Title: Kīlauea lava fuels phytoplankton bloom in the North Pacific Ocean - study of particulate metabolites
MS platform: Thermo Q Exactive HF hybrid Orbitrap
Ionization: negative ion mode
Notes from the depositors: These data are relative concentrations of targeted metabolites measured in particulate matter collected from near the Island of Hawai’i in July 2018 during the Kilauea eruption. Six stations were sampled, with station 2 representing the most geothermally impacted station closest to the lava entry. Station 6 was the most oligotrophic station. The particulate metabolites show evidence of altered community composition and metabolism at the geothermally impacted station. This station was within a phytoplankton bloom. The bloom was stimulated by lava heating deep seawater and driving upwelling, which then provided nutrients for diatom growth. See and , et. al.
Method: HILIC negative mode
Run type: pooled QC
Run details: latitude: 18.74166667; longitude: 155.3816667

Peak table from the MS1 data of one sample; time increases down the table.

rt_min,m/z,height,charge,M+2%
11.51,529.2385,1.1e5,-,-
11.51,150.9374,6.9e4,-,-
11.52,195.0507,1.8e5,-,-
11.52,170.9963,1.4e5,-,-
11.52,72.9919,6.7e4,-,-
11.54,289.0543,7.8e4,-,-
11.54,77.9685,6.7e4,-,-
11.54,325.0189,6.5e4,-,-
11.54,96.9837,5.4e4,-,-
11.55,289.0421,2.2e5,-,-
11.55,404.5598,1.9e5,-,-
11.55,61.0097,9.3e4,-,-
11.55,221.8006,5.5e4,-,-
11.57,350.8677,1.6e5,-,-
11.57,111.0190,8.7e4,-,-
11.57,88.0029,8.4e4,-,-
11.57,176.8428,6.2e4,-,-
11.59,249.9704,2.0e5,-,-
11.59,94.9632,1.0e5,-,-
11.59,347.0328,9.4e4,-,-
11.59,60.9741,9.1e4,-,-
11.59,112.9982,7.8e4,-,-
11.59,173.8282,7.5e4,-,-
11.59,237.0620,6.3e4,-,-
11.59,180.8126,6.2e4,-,-
11.59,98.0236,5.4e4,-,-
11.60,60.9668,2.6e5,-,-
11.60,305.0197,1.3e5,-,-
11.60,609.1895,1.2e5,-,-
11.60,223.7980,8.9e4,-,-
11.60,240.8709,8.4e4,-,-
11.60,161.0449,7.8e4,-,-
11.60,159.0658,6.3e4,-,-
11.62,421.0358,3.2e5,-,-
11.62,114.9352,3.2e5,-,-
11.62,232.9247,2.7e5,-,-
11.62,390.1203,1.7e5,-,-
11.62,138.0187,1.2e5,-,-
11.62,355.1543,1.1e5,-,-
11.62,387.1159,1.0e5,-,-
11.62,71.0126,8.1e4,-,-
11.62,290.0438,4.2e4,-,-
11.63,154.9466,3.3e5,-,-
11.63,286.9125,2.8e5,-,-
11.63,60.9673,2.5e5,-,-
11.63,61.0267,1.5e5,-,-
11.63,416.1457,1.4e5,-,-
11.63,280.1042,1.2e5,-,-
11.63,432.0730,1.1e5,-,-
11.63,434.0709,9.9e4,-,-
11.63,323.0303,7.6e4,-,-
11.65,96.9764,1.8e5,-,-
11.65,220.0543,1.7e5,-,-
11.65,227.7525,1.1e5,-,-
11.65,233.1545,6.8e4,-,-
11.66,287.1254,1.8e5,-,-
11.66,375.1192,1.7e5,-,-
11.66,391.0972,8.2e4,-,-
11.66,139.0028,6.5e4,-,-
11.68,331.1154,3.5e5,-,-
11.68,107.0353,2.5e5,-,-
11.68,363.0793,6.8e4,-,-
11.69,61.1146,2.7e5,-,-
11.69,132.0558,1.7e5,-,-
11.69,187.0245,9.0e4,-,-
11.69,111.0077,8.1e4,-,-
11.69,166.0285,7.9e4,-,-
11.73,60.9475,1.7e5,-,-
11.73,332.8599,7.7e4,-,-
11.73,72.9920,7.7e4,-,-
11.73,330.8621,7.5e4,-,-
11.73,222.7910,7.1e4,-,-
11.74,212.8345,6.5e4,-,-
11.76,214.0809,2.6e5,-,-
11.76,61.0359,1.8e5,-,-
11.76,239.1404,7.2e4,-,-
11.77,84.0079,9.5e4,-,-
11.77,180.8126,6.2e4,-,-
11.77,227.7454,5.0e4,-,-
11.79,214.9335,7.4e4,-,-
11.79,103.9979,7.3e4,-,-
11.80,224.9188,5.7e4,-,-
11.82,117.0397,9.7e4,-,-
11.83,143.0705,5.5e4,-,-
11.83,191.9754,5.2e4,-,-
11.85,109.0397,2.7e5,-,-
11.85,83.0240,2.3e5,-,-
11.85,91.0290,1.3e5,-,-
11.85,157.0505,9.3e4,-,-
11.85,172.9763,7.7e4,-,-
11.87,61.0046,1.1e5,-,-
11.87,208.9497,1.1e5,-,-
11.87,176.9563,9.5e4,-,-
11.87,148.1123,6.1e4,-,-
11.88,188.9814,8.8e4,-,-
11.88,166.9273,8.0e4,-,-
11.88,152.0346,6.3e4,-,-
11.88,150.9373,5.8e4,-,-
11.88,221.8008,5.7e4,-,-
11.90,441.1256,9.5e4,-,-
